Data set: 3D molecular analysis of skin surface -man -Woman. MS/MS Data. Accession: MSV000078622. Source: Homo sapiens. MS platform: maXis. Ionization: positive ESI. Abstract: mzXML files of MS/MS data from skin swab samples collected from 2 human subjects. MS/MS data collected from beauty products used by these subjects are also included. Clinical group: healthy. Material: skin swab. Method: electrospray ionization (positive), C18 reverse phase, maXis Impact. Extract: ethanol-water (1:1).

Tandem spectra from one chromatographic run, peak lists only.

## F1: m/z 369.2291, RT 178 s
149.111 | 29;
154.102 | 25;
159.098 | 26;
169.099 | 27;
189.047 | 35;
197.092 | 32;
209.165 | 47;
210.093 | 35;
223.110 | 27;
225.108 | 35;
234.155 | 27;
243.822 | 25;
249.156 | 28;
264.101 | 27;
285.128 | 26;
299.091 | 35;
312.152 | 28;
336.173 | 32;
346.161 | 32;
349.208 | 25;
356.810 | 43;
357.178 | 27;
365.330 | 26;
366.194 | 30;
367.170 | 26;
367.202 | 57;
367.242 | 26;
369.230 | 100

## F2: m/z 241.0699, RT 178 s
104.905 | 24;
115.977 | 29;
128.031 | 10;
139.076 | 29;
167.110 | 21;
170.955 | 19;
179.101 | 38;
181.045 | 17;
181.088 | 31;
181.107 | 19;
197.069 | 21;
223.204 | 24;
234.143 | 35;
239.060 | 22;
241.067 | 100

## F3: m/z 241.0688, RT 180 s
95.079 | 9;
110.105 | 10;
117.051 | 5;
135.114 | 9;
152.078 | 12;
153.027 | 11;
159.066 | 13;
179.037 | 16;
181.049 | 11;
181.225 | 7;
182.049 | 12;
183.051 | 16;
183.102 | 11;
188.126 | 18;
195.892 | 5;
205.087 | 15;
207.095 | 10;
212.065 | 11;
221.113 | 11;
223.207 | 10;
225.051 | 14;
225.150 | 11;
225.756 | 4;
230.751 | 7;
239.118 | 12;
241.069 | 100

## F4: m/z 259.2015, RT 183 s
120.091 | 7;
121.051 | 22;
146.088 | 17;
146.117 | 16;
148.963 | 18;
157.109 | 14;
157.171 | 13;
160.132 | 100;
161.136 | 27;
170.999 | 16;
174.212 | 5;
183.129 | 14;
187.072 | 11;
197.122 | 9;
199.083 | 20;
204.056 | 10;
209.153 | 14;
213.162 | 16;
225.140 | 12;
227.158 | 23;
231.056 | 12;
243.139 | 15;
257.246 | 16;
259.202 | 10

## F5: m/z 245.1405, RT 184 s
97.098 | 23;
106.991 | 20;
107.083 | 19;
108.872 | 19;
121.103 | 20;
122.078 | 22;
125.091 | 27;
143.128 | 26;
149.094 | 22;
151.069 | 17;
153.085 | 17;
171.102 | 39;
172.101 | 23;
173.132 | 16;
200.076 | 19;
206.075 | 25;
207.135 | 23;
209.115 | 20;
213.087 | 16;
218.087 | 25;
223.076 | 25;
223.124 | 23;
227.126 | 61;
229.214 | 23;
242.063 | 19;
243.077 | 18;
243.151 | 21;
245.138 | 100

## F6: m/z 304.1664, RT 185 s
84.963 | 52;
103.040 | 38;
115.878 | 44;
123.045 | 40;
130.059 | 37;
132.078 | 42;
142.065 | 44;
143.077 | 31;
143.106 | 45;
149.094 | 39;
151.039 | 59;
159.103 | 36;
164.820 | 48;
187.084 | 47;
199.865 | 31;
216.103 | 86;
230.131 | 41;
233.129 | 77;
234.131 | 84;
247.137 | 51;
250.152 | 37;
258.122 | 31;
267.161 | 57;
268.191 | 38;
285.172 | 35;
287.152 | 36;
301.097 | 40;
304.170 | 100

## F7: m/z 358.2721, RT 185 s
109.026 | 32;
110.099 | 30;
110.976 | 31;
113.017 | 31;
123.116 | 32;
134.124 | 33;
136.051 | 31;
139.092 | 34;
173.126 | 33;
199.176 | 87;
205.081 | 30;
216.131 | 35;
221.136 | 30;
227.173 | 99;
235.097 | 49;
237.103 | 40;
245.194 | 38;
246.096 | 38;
250.152 | 35;
251.233 | 35;
275.053 | 34;
286.788 | 49;
293.074 | 31;
300.111 | 38;
310.086 | 100;
317.828 | 35;
318.147 | 32;
325.193 | 31

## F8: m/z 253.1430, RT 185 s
80.948 | 94;
102.093 | 70;
135.008 | 70;
139.151 | 40;
149.128 | 80;
159.815 | 64;
176.929 | 90;
182.822 | 76;
189.130 | 84;
191.147 | 88;
209.114 | 82;
218.075 | 88;
219.211 | 72;
233.081 | 96;
234.030 | 100;
237.223 | 22;
239.069 | 78;
240.289 | 48;
251.120 | 76

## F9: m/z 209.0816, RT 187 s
103.050 | 19;
117.881 | 27;
118.039 | 31;
121.079 | 35;
124.964 | 45;
134.033 | 53;
137.058 | 26;
148.812 | 29;
149.060 | 39;
151.039 | 27;
153.062 | 15;
162.026 | 16;
163.003 | 25;
165.068 | 19;
167.063 | 40;
177.050 | 100;
181.082 | 29;
188.055 | 35;
191.069 | 53;
191.136 | 27;
192.014 | 8;
192.147 | 37;
193.078 | 22;
207.098 | 35

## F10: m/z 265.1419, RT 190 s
109.099 | 14;
125.051 | 15;
128.967 | 15;
130.043 | 14;
133.861 | 14;
137.093 | 17;
139.073 | 14;
145.069 | 17;
156.053 | 13;
173.057 | 22;
176.040 | 14;
178.087 | 14;
191.070 | 16;
191.116 | 14;
192.094 | 26;
205.093 | 15;
206.085 | 17;
207.132 | 12;
209.114 | 13;
210.116 | 14;
217.094 | 22;
222.963 | 13;
234.052 | 17;
245.066 | 15;
249.151 | 27;
263.125 | 14;
263.163 | 14;
265.142 | 100

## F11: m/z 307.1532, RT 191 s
125.027 | 7;
157.104 | 9;
170.120 | 9;
173.142 | 9;
203.142 | 8;
207.102 | 8;
236.114 | 9;
240.165 | 8;
242.118 | 3;
249.111 | 9;
254.147 | 5;
259.082 | 3;
261.197 | 7;
268.098 | 20;
272.146 | 5;
284.960 | 7;
287.182 | 6;
289.148 | 10;
302.013 | 6;
305.136 | 17;
305.193 | 7;
307.153 | 100

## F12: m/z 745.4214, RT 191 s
110.072 | 26;
142.094 | 23;
172.080 | 27;
174.031 | 28;
199.103 | 26;
205.048 | 30;
218.051 | 23;
225.093 | 23;
309.173 | 22;
354.156 | 23;
428.156 | 30;
471.200 | 24;
498.197 | 27;
501.216 | 25;
533.177 | 22;
535.155 | 22;
548.124 | 25;
559.237 | 30;
582.282 | 30;
612.128 | 24;
620.656 | 28;
674.682 | 27;
689.449 | 34;
710.818 | 39;
713.341 | 31;
716.614 | 42;
742.008 | 28;
745.420 | 100

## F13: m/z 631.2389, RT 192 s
129.102 | 49;
139.087 | 41;
175.112 | 62;
228.077 | 41;
231.122 | 57;
240.091 | 53;
247.969 | 51;
271.113 | 44;
275.129 | 50;
282.982 | 44;
291.094 | 41;
321.171 | 41;
347.143 | 48;
377.236 | 48;
426.145 | 41;
443.147 | 44;
446.947 | 61;
484.889 | 42;
508.812 | 49;
555.994 | 41;
561.697 | 47;
612.344 | 49;
625.316 | 51;
628.400 | 44;
628.535 | 55;
628.834 | 57;
629.144 | 55;
631.235 | 100

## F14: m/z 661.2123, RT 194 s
136.074 | 38;
181.051 | 100;
181.077 | 35;
199.076 | 40;
207.092 | 36;
243.129 | 34;
253.098 | 34;
259.293 | 34;
283.085 | 38;
313.133 | 53;
316.176 | 34;
319.125 | 41;
327.098 | 39;
335.178 | 34;
341.154 | 39;
341.191 | 35;
343.107 | 70;
343.260 | 58;
365.192 | 34;
395.184 | 39;
403.150 | 43;
437.143 | 37;
471.049 | 37;
502.247 | 35;
568.243 | 35;
642.180 | 39;
656.751 | 44;
659.299 | 35

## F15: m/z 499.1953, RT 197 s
110.072 | 10;
126.086 | 11;
135.001 | 10;
143.104 | 8;
151.041 | 29;
152.046 | 10;
178.119 | 10;
181.049 | 16;
198.887 | 9;
216.125 | 10;
228.095 | 9;
253.088 | 8;
291.128 | 9;
297.166 | 9;
319.124 | 9;
321.218 | 8;
358.176 | 8;
369.117 | 9;
392.222 | 9;
392.684 | 11;
403.224 | 9;
419.797 | 11;
468.198 | 8;
472.291 | 10;
496.799 | 8;
497.182 | 21;
497.276 | 9;
499.195 | 100

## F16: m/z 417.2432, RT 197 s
133.017 | 46;
134.087 | 39;
156.093 | 46;
159.088 | 40;
166.090 | 50;
177.114 | 71;
188.104 | 58;
199.058 | 40;
200.070 | 38;
209.088 | 39;
210.117 | 55;
213.153 | 51;
252.089 | 49;
255.166 | 41;
265.166 | 48;
271.149 | 40;
277.166 | 41;
284.155 | 43;
356.216 | 41;
361.203 | 40;
363.218 | 46;
398.197 | 46;
399.258 | 48;
406.247 | 44;
406.757 | 58;
415.217 | 43;
415.271 | 39;
417.238 | 100

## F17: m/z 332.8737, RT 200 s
105.030 | 38;
151.120 | 38;
153.131 | 55;
159.079 | 42;
160.084 | 47;
181.048 | 93;
195.096 | 41;
202.102 | 38;
215.032 | 48;
216.132 | 45;
225.060 | 46;
228.134 | 37;
229.130 | 36;
242.140 | 37;
255.189 | 46;
261.830 | 100;
262.167 | 50;
266.077 | 50;
269.063 | 44;
270.164 | 37;
291.047 | 39;
301.167 | 40;
306.077 | 40;
313.088 | 55;
314.096 | 50;
321.254 | 40;
331.155 | 36;
332.870 | 98

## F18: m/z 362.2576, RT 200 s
109.065 | 22;
119.084 | 26;
162.063 | 39;
163.079 | 22;
164.075 | 31;
177.066 | 27;
181.049 | 25;
191.970 | 24;
194.113 | 24;
251.218 | 27;
252.206 | 31;
257.161 | 31;
261.069 | 22;
269.066 | 21;
270.213 | 20;
273.067 | 22;
284.971 | 23;
289.101 | 28;
289.186 | 22;
295.054 | 31;
303.163 | 23;
303.229 | 19;
308.218 | 34;
315.091 | 32;
326.229 | 100;
327.242 | 38;
343.172 | 34;
344.257 | 29

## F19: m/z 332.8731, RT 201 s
102.093 | 28;
111.081 | 26;
137.058 | 35;
145.049 | 40;
145.066 | 31;
146.086 | 34;
149.057 | 26;
159.062 | 28;
171.830 | 29;
173.095 | 31;
199.058 | 27;
202.063 | 25;
202.108 | 26;
203.057 | 34;
213.145 | 27;
216.105 | 34;
216.125 | 42;
233.131 | 26;
247.246 | 31;
262.170 | 45;
262.844 | 27;
283.699 | 31;
295.153 | 27;
298.101 | 29;
304.870 | 35;
312.060 | 29;
314.103 | 38;
332.870 | 100

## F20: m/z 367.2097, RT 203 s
98.972 | 16;
113.072 | 14;
135.020 | 14;
150.055 | 17;
151.113 | 14;
167.071 | 13;
181.083 | 12;
193.089 | 18;
196.140 | 11;
237.214 | 19;
239.118 | 16;
252.127 | 13;
255.068 | 13;
273.202 | 13;
286.081 | 16;
288.080 | 13;
293.139 | 12;
310.172 | 13;
312.088 | 14;
313.990 | 14;
319.124 | 16;
322.182 | 12;
326.861 | 13;
328.103 | 15;
365.139 | 15;
365.149 | 29;
365.196 | 25;
367.207 | 100

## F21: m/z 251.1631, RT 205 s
77.918 | 36;
89.017 | 16;
133.969 | 16;
142.016 | 15;
158.970 | 21;
171.009 | 8;
172.844 | 20;
173.053 | 21;
173.124 | 7;
176.976 | 17;
182.096 | 22;
193.122 | 13;
194.985 | 14;
206.023 | 18;
229.067 | 10;
235.097 | 17;
249.090 | 28;
249.143 | 12;
251.162 | 100

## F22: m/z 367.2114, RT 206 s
105.075 | 14;
115.891 | 14;
116.140 | 14;
136.051 | 15;
147.079 | 12;
151.071 | 11;
152.041 | 14;
162.062 | 11;
167.074 | 15;
169.944 | 13;
193.092 | 12;
195.099 | 10;
219.824 | 10;
223.133 | 14;
229.082 | 13;
234.122 | 11;
251.125 | 40;
252.121 | 17;
289.098 | 14;
299.170 | 10;
309.162 | 24;
330.201 | 13;
348.145 | 11;
349.163 | 11;
349.200 | 15;
365.133 | 34;
365.193 | 45;
367.209 | 100

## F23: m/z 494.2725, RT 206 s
126.097 | 19;
127.035 | 20;
133.107 | 17;
231.138 | 17;
254.141 | 20;
257.090 | 20;
276.150 | 19;
282.116 | 18;
294.138 | 17;
299.095 | 17;
307.178 | 21;
311.094 | 21;
317.718 | 17;
321.136 | 18;
329.222 | 20;
330.013 | 18;
335.149 | 18;
400.954 | 21;
406.264 | 17;
420.217 | 20;
483.280 | 22;
484.787 | 22;
491.216 | 20;
491.259 | 22;
491.464 | 25;
491.797 | 34;
492.292 | 20;
494.266 | 100

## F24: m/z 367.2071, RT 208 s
101.134 | 10;
108.051 | 9;
142.087 | 9;
143.033 | 14;
151.017 | 11;
179.058 | 10;
205.089 | 9;
207.150 | 10;
208.067 | 10;
211.061 | 14;
227.164 | 12;
233.027 | 10;
233.136 | 15;
234.119 | 11;
251.121 | 30;
252.143 | 10;
268.110 | 12;
291.155 | 17;
293.159 | 12;
310.385 | 11;
333.177 | 15;
341.776 | 14;
347.178 | 11;
350.209 | 10;
365.136 | 22;
365.197 | 32;
365.233 | 10;
367.211 | 100

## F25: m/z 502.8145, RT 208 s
129.101 | 81;
144.079 | 72;
188.102 | 76;
221.136 | 78;
221.163 | 100;
254.150 | 71;
258.183 | 69;
259.182 | 69;
263.060 | 66;
265.162 | 75;
311.069 | 69;
365.200 | 74;
380.068 | 68;
405.959 | 66;
408.115 | 78;
415.157 | 68;
438.105 | 72;
449.210 | 60;
461.761 | 78;
480.775 | 75;
485.284 | 65;
494.296 | 81;
494.809 | 66;
500.100 | 78;
500.189 | 68;
500.265 | 60;
500.336 | 60;
500.492 | 65

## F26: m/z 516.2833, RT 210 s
132.117 | 100;
152.081 | 67;
179.064 | 70;
183.037 | 67;
186.123 | 89;
188.145 | 65;
209.119 | 81;
211.174 | 71;
219.178 | 67;
221.139 | 86;
233.072 | 84;
243.153 | 83;
261.114 | 70;
267.164 | 68;
272.202 | 70;
280.153 | 81;
299.173 | 90;
319.124 | 70;
322.128 | 76;
329.081 | 68;
347.191 | 67;
359.129 | 68;
379.218 | 71;
389.900 | 71;
460.240 | 70;
469.271 | 81;
512.451 | 76;
513.853 | 71

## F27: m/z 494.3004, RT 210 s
133.061 | 71;
155.092 | 85;
177.108 | 76;
219.149 | 69;
235.091 | 93;
237.106 | 83;
258.186 | 88;
265.088 | 69;
267.158 | 68;
267.823 | 86;
270.183 | 88;
304.134 | 83;
365.090 | 68;
403.101 | 76;
403.884 | 63;
407.219 | 100;
448.126 | 61;
448.173 | 86;
455.254 | 66;
475.257 | 69;
479.235 | 83;
491.274 | 76;
491.336 | 63;
491.803 | 63;
492.223 | 69;
492.312 | 100;
492.757 | 88;
494.307 | 86

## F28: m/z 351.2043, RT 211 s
94.103 | 76;
132.002 | 50;
175.022 | 73;
178.032 | 55;
178.135 | 56;
181.203 | 21;
182.163 | 40;
211.029 | 53;
211.139 | 100;
217.141 | 77;
233.976 | 71;
249.152 | 90;
255.243 | 21;
262.080 | 65;
263.041 | 68;
269.049 | 87;
278.185 | 44;
283.146 | 56;
289.125 | 50;
293.146 | 52;
309.170 | 50;
315.692 | 16;
330.169 | 42;
332.186 | 81;
335.149 | 34;
335.182 | 47;
335.258 | 19;
349.178 | 56

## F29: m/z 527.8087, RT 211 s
121.106 | 73;
167.074 | 54;
210.116 | 61;
221.133 | 68;
232.122 | 63;
233.130 | 55;
245.138 | 57;
249.149 | 60;
261.127 | 57;
267.156 | 55;
272.198 | 52;
299.101 | 55;
313.123 | 56;
338.198 | 75;
343.076 | 56;
346.117 | 63;
351.223 | 57;
353.116 | 52;
442.243 | 55;
464.485 | 71;
469.246 | 52;
491.186 | 63;
494.805 | 60;
502.828 | 67;
523.963 | 83;
524.830 | 100;
525.315 | 82;
525.554 | 74

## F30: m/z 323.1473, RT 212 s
91.052 | 16;
109.099 | 14;
115.035 | 18;
123.041 | 16;
123.100 | 17;
123.119 | 15;
127.114 | 17;
135.022 | 22;
149.099 | 16;
153.057 | 18;
187.077 | 17;
197.964 | 13;
211.084 | 17;
221.154 | 13;
228.035 | 14;
231.129 | 20;
236.987 | 21;
246.974 | 16;
249.168 | 14;
259.089 | 15;
261.191 | 16;
263.131 | 18;
265.146 | 14;
277.199 | 19;
278.181 | 14;
306.185 | 19;
321.166 | 31;
323.148 | 100
